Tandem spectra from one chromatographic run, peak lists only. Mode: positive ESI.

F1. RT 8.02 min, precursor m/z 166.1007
166.100	100
150.069	2
148.085	9
126.077	4
125.078	6
124.090	75
123.091	3
107.088	2
107.059	3
96.078	2
84.045	3
83.063	4

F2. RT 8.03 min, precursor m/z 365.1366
363.289	28
363.228	31
305.171	16
261.133	22
251.132	17
227.953	13
227.892	16
226.957	100
219.984	18
185.096	13
150.030	23
133.086	20
123.081	15
90.977	37

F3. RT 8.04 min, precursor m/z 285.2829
285.280	100
246.145	7
233.001	9
216.935	7
216.204	7
215.196	9
167.145	8
153.130	13
139.117	7
137.133	7
123.117	6
109.104	13
103.075	8
102.085	9
99.121	10
90.979	7
85.099	14
80.951	7

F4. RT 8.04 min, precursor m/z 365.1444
365.141	100
363.184	4
337.162	4
322.272	5
321.800	5
319.959	4
278.151	5
260.854	5
253.145	5
244.109	5
241.134	4
226.936	4
221.123	6
204.117	4
158.968	3
123.024	5
99.045	4
80.950	5

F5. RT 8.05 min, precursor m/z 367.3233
367.324	100
365.139	42
365.081	2
308.127	2
307.142	2
302.144	2
293.107	2
278.078	2
243.103	2
237.117	2
224.129	2
203.104	2
202.904	2
184.890	3
162.065	2
147.123	3
123.042	3
115.114	2

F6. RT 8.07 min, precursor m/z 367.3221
367.324	23
365.313	6
365.140	100
319.219	8
311.185	6
281.925	7
273.014	6
238.101	6
221.077	6
185.130	5
185.060	4
177.169	5
169.038	7
164.931	4
151.007	6
95.048	6
81.069	5
80.945	6

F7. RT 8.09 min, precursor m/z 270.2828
270.283	100
251.965	2
235.170	2
230.143	11
211.060	4
201.112	4
198.966	2
197.004	3
189.117	2
187.060	5
186.092	2
134.071	2
95.090	2
80.948	3

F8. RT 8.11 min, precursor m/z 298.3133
298.316	100
296.149	4
282.284	4
233.036	4
216.087	6
207.101	4
189.051	4
184.889	12
182.898	6
175.078	5
152.000	5
149.076	5
98.879	6

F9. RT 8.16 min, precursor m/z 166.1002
166.101	93
150.068	6
149.090	3
147.098	3
125.965	3
125.088	11
124.089	100
123.093	4
109.042	3
85.048	4
85.037	3
84.040	3
81.073	5

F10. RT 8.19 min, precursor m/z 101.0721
101.072	100
98.009	8
83.086	7

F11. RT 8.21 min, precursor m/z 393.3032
393.302	81
369.191	8
293.091	9
287.059	10
256.159	9
241.218	9
219.069	11
209.087	10
195.973	9
195.129	12
169.949	10
167.035	19
158.089	10
151.094	8
151.029	16
150.029	9
149.026	100
113.138	10

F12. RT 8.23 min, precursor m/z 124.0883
124.089	100
84.063	1
83.061	3

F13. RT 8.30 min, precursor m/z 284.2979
284.297	100
282.282	6
266.296	5
258.891	4
243.111	3
241.064	4
230.887	3
228.891	4
224.241	4
186.860	5
185.089	4
169.085	4
80.949	9

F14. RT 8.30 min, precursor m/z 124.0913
124.089	100
107.064	1
84.045	1
83.061	3

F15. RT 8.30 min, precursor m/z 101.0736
101.073	100
98.002	4
83.088	13

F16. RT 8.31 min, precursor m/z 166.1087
164.119	2
155.821	4
150.048	2
149.091	3
148.089	2
125.086	8
125.072	11
124.089	100
124.037	6
123.093	2
108.082	4
107.063	4
84.063	2
83.062	3
82.025	3

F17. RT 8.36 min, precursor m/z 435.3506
435.352	100
433.019	3
366.136	3
364.841	3
361.076	4
320.878	4
305.251	4
271.859	5
264.905	4
252.876	4
240.177	4
189.154	4
184.887	7
165.129	5
163.001	3
151.117	3
139.156	5
89.061	5

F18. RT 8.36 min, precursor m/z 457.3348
457.328	100
415.222	8
349.316	10
329.249	8
327.219	15
319.057	7
244.852	10
236.253	8
217.053	7
202.882	7
193.084	8
175.074	8
172.172	8
171.005	9
166.124	7
155.014	9
147.119	11
123.042	9

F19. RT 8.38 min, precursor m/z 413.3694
411.202	18
377.339	10
373.060	9
365.406	9
287.086	9
266.263	11
265.259	100
247.063	10
208.901	10
199.165	10
163.118	10
135.121	12
131.113	22
123.038	9
111.081	8
99.118	9
97.103	15
95.087	17

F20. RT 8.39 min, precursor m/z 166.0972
166.101	100
149.081	2
148.086	3
142.976	1
138.117	2
137.961	3
137.105	1
136.099	2
126.078	2
125.088	6
125.068	4
124.090	66
107.064	4
85.041	3
84.065	1
83.062	1

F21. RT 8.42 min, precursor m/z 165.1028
150.079	4
148.088	20
147.090	3
125.084	14
124.089	100
123.093	9
107.063	19
84.044	3
83.071	5
81.046	8

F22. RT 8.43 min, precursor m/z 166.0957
149.090	4
148.088	8
132.082	2
126.067	3
125.085	6
124.089	100
123.090	4
121.072	2
120.083	6
84.046	5
83.061	2
83.047	2

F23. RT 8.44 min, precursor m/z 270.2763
230.145	100
200.094	22
197.990	24
189.118	24
186.079	27
172.085	35
164.119	18
139.152	31
135.122	36
132.986	33

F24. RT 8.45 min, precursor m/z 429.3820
429.379	100
427.356	17
427.313	77
427.252	15
427.225	10
420.191	8
315.129	9
291.086	9
289.123	10
242.856	15
233.032	14
226.952	49
169.037	22
167.105	10
167.080	9
140.122	8
123.114	19
109.104	10

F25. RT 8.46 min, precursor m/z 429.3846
429.382	100
427.369	23
427.311	72
427.255	10
427.205	12
412.378	12
410.319	7
395.310	7
386.985	11
237.114	7
226.956	41
191.183	8
184.888	9
158.968	18
149.133	7
113.067	8
90.976	17
87.982	9

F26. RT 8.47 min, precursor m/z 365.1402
365.145	100
363.183	6
349.303	7
306.210	8
305.173	6
299.197	7
294.954	10
265.264	6
226.954	14
184.889	26
163.037	9
163.002	6
158.968	18
153.131	7
151.100	7
95.085	7
90.978	14
88.036	6

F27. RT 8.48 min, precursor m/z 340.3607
340.361	100
338.363	7
338.322	3
338.111	36
337.917	3
316.242	2
299.070	2
295.189	2
283.131	2
282.136	2
271.145	3
270.976	2
269.097	3
225.114	3
183.065	2
136.054	3
95.085	3
88.079	3

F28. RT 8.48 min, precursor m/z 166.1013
166.101	100
149.099	2
148.089	7
147.090	1
125.108	2
125.077	7
124.088	54
123.082	1
119.971	2
107.063	3
85.039	1
84.046	2
83.063	2
80.048	1

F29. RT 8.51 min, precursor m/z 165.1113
165.114	53
148.116	4
125.085	15
124.086	100
123.098	3
107.060	5
84.056	4
83.060	5

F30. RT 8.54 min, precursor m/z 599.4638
599.463	100
597.453	3
597.392	4
596.396	4
596.345	3
504.924	4
386.750	3
337.121	5
336.920	3
321.241	4
319.236	3
245.060	2
226.962	7
185.893	3
184.890	4
168.040	4
166.094	3
87.046	2

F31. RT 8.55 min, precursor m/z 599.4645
599.465	100
597.517	2
597.447	3
597.404	3
597.320	3
596.370	5
483.824	3
441.310	3
394.882	3
368.951	3
324.203	2
321.784	2
319.230	7
284.815	3
226.948	2
175.140	3
133.089	2
124.090	3

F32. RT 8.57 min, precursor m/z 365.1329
348.148	28
346.219	30
345.208	39
341.070	29
333.017	28
319.313	37
257.114	30
252.862	44
237.105	44
228.950	29
226.951	65
184.887	100
174.885	32
164.078	34
158.966	95
149.014	30
132.076	28
90.976	71

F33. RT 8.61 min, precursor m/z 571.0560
571.056	100
569.530	6
569.073	8
568.573	10
567.857	10
565.825	6
552.531	10
531.298	6
458.311	7
399.945	6
282.291	8
266.743	7
266.286	6
186.129	6
184.889	11
175.133	10
123.042	6
101.097	7

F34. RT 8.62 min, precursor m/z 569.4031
567.281	60
552.548	63
551.053	68
427.317	61
423.195	54
380.249	51
331.223	53
284.983	58
284.820	100
247.099	53
244.165	51
226.943	75
209.156	49
186.123	51
175.153	75
119.082	53
109.103	56
107.969	49

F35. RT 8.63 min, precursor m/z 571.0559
571.056	100
569.436	5
568.578	5
552.543	9
534.539	5
505.339	5
487.333	5
331.220	6
325.222	5
300.270	4
253.974	5
233.179	6
215.144	6
195.097	4
186.124	19
184.889	9
117.090	12
81.032	8

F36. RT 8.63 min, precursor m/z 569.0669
552.532	67
466.287	38
429.265	37
329.099	42
313.193	57
284.810	43
283.279	54
267.181	89
252.277	37
248.172	49
244.168	100
233.170	49
228.811	37
226.955	41
215.156	69
186.127	53
158.961	52
99.081	36

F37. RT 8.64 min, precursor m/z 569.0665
567.376	26
561.356	23
553.542	35
553.507	23
552.537	100
534.527	54
427.315	23
310.309	26
284.813	22
233.176	29
226.952	26
215.144	45
186.128	33
175.138	35
135.106	38
117.091	62
87.048	27
81.031	41

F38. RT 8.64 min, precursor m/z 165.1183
149.080	7
149.055	4
148.085	10
125.078	5
124.087	100
119.976	3
110.070	3
107.060	19
99.057	4
81.041	3

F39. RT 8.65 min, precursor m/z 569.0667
566.570	36
553.540	37
552.538	69
534.527	40
467.816	34
389.255	35
371.236	41
331.230	31
312.263	35
267.179	60
247.831	62
244.171	61
233.177	38
226.951	47
215.145	55
186.124	100
117.086	49
81.032	64

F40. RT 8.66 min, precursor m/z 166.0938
166.097	100
151.047	2
150.069	1
149.073	4
149.021	2
148.089	4
147.093	3
125.086	7
125.072	8
124.087	71
124.066	4
124.033	1
123.095	3
119.082	2
84.044	4
83.093	2

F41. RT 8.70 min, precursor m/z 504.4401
504.440	100
502.426	9
501.317	7
490.461	9
456.983	7
447.224	6
377.210	7
320.870	16
301.013	7
296.183	8
280.272	8
254.925	6
176.051	9
168.036	6
139.077	9
136.073	6
115.034	8
104.006	8

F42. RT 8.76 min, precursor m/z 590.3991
590.406	45
588.887	4
588.550	43
588.490	6
587.548	100
587.482	10
587.416	4
587.318	7
383.258	4
349.181	4
346.796	5
311.192	4
273.194	5
215.149	8
186.126	11
118.101	4
117.093	7
81.030	6

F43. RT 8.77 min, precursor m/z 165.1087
165.113	64
150.075	4
149.091	3
148.082	19
147.096	4
147.051	4
125.084	14
124.087	100
123.092	15
123.073	5
81.046	6

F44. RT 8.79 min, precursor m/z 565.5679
565.570	100
563.516	12
563.373	24
562.390	9
352.803	11
327.332	19
312.314	9
311.323	16
310.310	100
309.330	14
300.310	16
299.308	19
284.818	10
283.284	16
282.281	74
281.297	23
264.280	12
158.962	12

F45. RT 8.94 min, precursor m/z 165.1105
165.114	61
149.050	3
148.090	15
141.066	4
138.102	5
125.079	15
124.087	100
122.073	5
119.974	9
107.061	5
95.057	4
84.046	8
83.060	6
82.067	5

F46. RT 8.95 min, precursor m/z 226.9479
212.102	6
200.023	5
188.185	7
185.051	7
184.985	6
179.969	6
168.036	5
163.970	6
158.965	45
143.042	8
117.982	6
90.976	100

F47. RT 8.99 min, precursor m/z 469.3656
469.366	100
467.552	33
466.534	21
466.387	21
450.366	22
409.151	21
352.803	58
337.106	25
335.181	20
303.830	21
295.891	22
256.152	21
253.929	25
184.888	31
173.984	31
162.877	21
105.999	23
89.059	38

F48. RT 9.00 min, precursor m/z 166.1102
148.086	8
147.953	1
127.015	2
126.084	2
126.053	2
125.092	5
125.070	5
124.087	100
109.074	2
95.049	2
84.045	2
83.059	8
81.044	2
80.946	2

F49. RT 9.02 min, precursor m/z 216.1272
204.009	47
190.161	31
175.127	27
157.073	20
149.983	22
143.071	29
136.059	22
135.057	34
108.090	27
90.976	21
88.077	37
80.950	100

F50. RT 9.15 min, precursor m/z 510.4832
508.564	11
493.486	16
492.480	46
475.484	12
321.191	9
311.168	12
265.268	17
264.269	100
236.242	16
200.860	9
179.011	8
170.028	13
137.135	10
133.095	10
124.080	10
101.062	10
87.976	12
80.952	9

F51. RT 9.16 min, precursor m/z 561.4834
561.482	85
559.869	17
559.516	76
559.381	100
544.493	10
543.524	16
543.498	18
542.493	50
515.305	12
326.882	13
325.990	10
310.315	26
299.319	10
282.279	31
263.254	13
262.256	35
169.036	15
90.975	11

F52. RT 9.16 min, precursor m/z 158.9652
100.995	10
90.976	100
82.024	7

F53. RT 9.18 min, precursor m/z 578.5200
578.514	100
576.501	9
576.314	8
575.406	23
575.302	9
559.859	9
533.939	8
532.316	8
317.167	7
295.902	12
267.159	9
261.234	10
259.154	8
184.886	7
181.226	8
162.150	10
140.975	7
131.901	11

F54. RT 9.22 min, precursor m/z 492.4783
492.480	63
490.328	4
474.467	6
462.467	5
283.284	8
282.279	18
265.270	27
264.268	100
264.227	7
254.250	9
252.268	15
236.239	19
226.955	4
225.235	4
218.926	5
158.956	5
121.103	4
79.053	4

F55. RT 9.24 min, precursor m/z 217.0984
189.129	16
188.119	18
171.161	15
171.091	15
148.007	13
135.068	17
133.931	27
90.977	68
80.948	100

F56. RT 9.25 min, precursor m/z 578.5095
578.517	100
576.490	10
576.422	8
575.463	7
575.396	7
563.538	4
530.369	5
413.256	6
368.956	5
265.910	8
263.958	7
226.954	5
222.084	5
191.017	5
184.886	6
167.175	5
124.086	10
87.043	5

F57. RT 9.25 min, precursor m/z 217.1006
201.106	20
178.057	41
177.122	38
176.121	21
176.087	41
175.121	23
150.014	30
148.931	20
134.077	35
133.073	23
90.979	100
80.951	80
80.925	49

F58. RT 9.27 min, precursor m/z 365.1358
365.138	100
363.245	3
363.189	5
321.927	3
317.741	3
307.143	4
297.003	3
280.903	3
226.944	4
226.064	3
184.885	8
179.045	3
167.187	4
158.959	3
147.021	3
109.087	3
99.112	3
90.977	17

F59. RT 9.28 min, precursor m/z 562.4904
562.489	100
560.506	13
560.460	7
560.385	18
559.511	29
559.384	61
544.507	8
515.308	9
446.905	6
333.273	28
327.343	7
310.305	18
293.904	8
282.275	19
226.949	9
219.106	7
158.962	13
90.975	9

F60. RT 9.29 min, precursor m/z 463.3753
463.372	100
461.282	11
461.218	9
432.961	8
368.954	24
368.922	9
354.971	7
347.794	6
265.137	6
263.964	6
252.874	8
226.954	40
195.970	17
158.966	35
153.093	7
148.014	9
109.063	6
90.977	41

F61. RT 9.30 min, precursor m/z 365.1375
365.138	100
363.259	5
363.177	9
307.184	4
286.156	5
271.150	4
226.946	11
218.922	4
216.929	4
193.082	4
184.882	4
173.080	5
164.004	4
158.961	11
124.065	4
108.998	4
90.976	26
86.873	4

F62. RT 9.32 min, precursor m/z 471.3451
468.350	69
468.318	89
411.194	57
341.911	48
336.982	56
336.919	65
307.231	44
283.258	44
250.878	46
239.092	44
233.027	44
192.009	50
190.020	46
184.112	44
170.027	100
140.045	63
111.121	63
104.992	94

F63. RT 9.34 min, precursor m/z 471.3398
471.333	100
469.112	5
448.815	6
431.060	6
429.118	6
411.266	5
354.851	4
352.798	4
285.076	4
267.103	4
234.016	4
233.026	8
224.898	4
215.109	4
197.082	4
180.110	4
151.016	6
104.993	11

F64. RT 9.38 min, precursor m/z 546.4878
546.489	100
544.511	24
423.267	8
341.106	8
337.112	8
319.860	10
298.342	11
282.284	14
270.288	11
264.270	29
259.064	7
235.962	9
235.095	8
233.022	8
230.201	7
172.995	10
161.018	8
124.096	12

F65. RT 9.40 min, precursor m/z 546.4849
546.490	100
544.516	21
442.413	5
413.117	7
305.010	6
294.938	8
283.286	9
282.281	8
282.181	8
265.276	20
264.272	44
235.969	5
226.963	6
188.039	6
152.013	6
132.994	6
120.060	6
101.072	5

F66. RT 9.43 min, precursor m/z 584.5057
584.506	100
582.873	19
582.467	4
582.390	6
582.355	6
295.904	5
284.265	7
283.263	64
266.268	5
265.252	22
247.241	11
234.022	5
216.923	5
195.969	8
153.123	7
149.131	6
121.103	8
97.100	4

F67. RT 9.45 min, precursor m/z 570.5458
570.553	100
568.576	14
568.543	16
568.461	15
568.410	11
568.371	16
568.288	12
567.344	17
554.544	10
553.544	34
552.542	53
535.537	11
534.522	15
527.339	9
298.315	10
284.293	37
266.284	18
254.276	10

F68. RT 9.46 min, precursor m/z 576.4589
576.467	100
574.370	21
574.339	12
574.288	13
573.500	15
573.451	26
573.368	42
573.295	9
572.398	10
532.391	11
515.528	11
437.236	10
337.106	12
328.189	9
263.106	11
253.095	10
171.107	13
139.070	10

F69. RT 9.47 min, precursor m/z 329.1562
329.157	100
327.205	7
327.139	9
287.077	5
283.036	5
282.836	7
267.119	5
256.126	7
239.076	5
235.970	6
158.963	6
158.936	5
149.061	5
138.099	5
129.069	5
124.086	12
90.978	31
87.981	7

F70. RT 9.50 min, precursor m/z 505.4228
505.427	100
503.360	9
503.284	30
502.422	4
502.284	3
457.278	6
457.240	3
447.262	3
392.007	3
363.179	2
280.198	3
264.263	3
252.275	3
232.923	3
185.075	3
177.050	3
164.905	3
80.946	2

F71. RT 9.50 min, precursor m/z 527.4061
527.402	100
525.458	13
525.275	12
524.291	13
507.503	9
506.486	9
469.256	10
370.223	7
327.223	48
264.269	12
246.155	10
245.151	17
225.021	7
221.122	6
213.987	6
197.080	9
165.086	7
157.104	7

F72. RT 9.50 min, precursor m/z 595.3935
595.399	13
593.531	21
593.482	6
592.526	29
529.417	9
528.408	18
527.404	100
456.249	8
436.936	9
368.952	10
327.229	27
311.297	9
283.053	6
226.957	15
215.036	6
195.972	9
123.113	6
101.071	9

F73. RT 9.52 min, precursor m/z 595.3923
595.398	12
593.532	40
593.452	21
593.306	21
592.523	100
592.358	11
527.409	69
504.921	18
391.246	10
327.235	12
313.297	12
311.292	12
297.899	12
281.136	20
226.950	20
190.997	13
119.090	10
90.975	11

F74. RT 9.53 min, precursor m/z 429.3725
429.375	100
427.303	60
427.231	16
427.208	11
361.151	4
327.313	4
226.951	31
226.916	4
219.135	5
205.121	7
191.109	8
177.090	6
166.093	4
165.092	52
158.964	11
125.130	4
109.108	4
90.973	13

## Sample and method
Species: Homo sapiens
Instrument: impact
Clinical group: healthy
Method: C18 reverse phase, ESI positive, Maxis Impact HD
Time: day 24
Extract: ethanol-water (9:1)
Material: feces
Data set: Malawi Legume Study
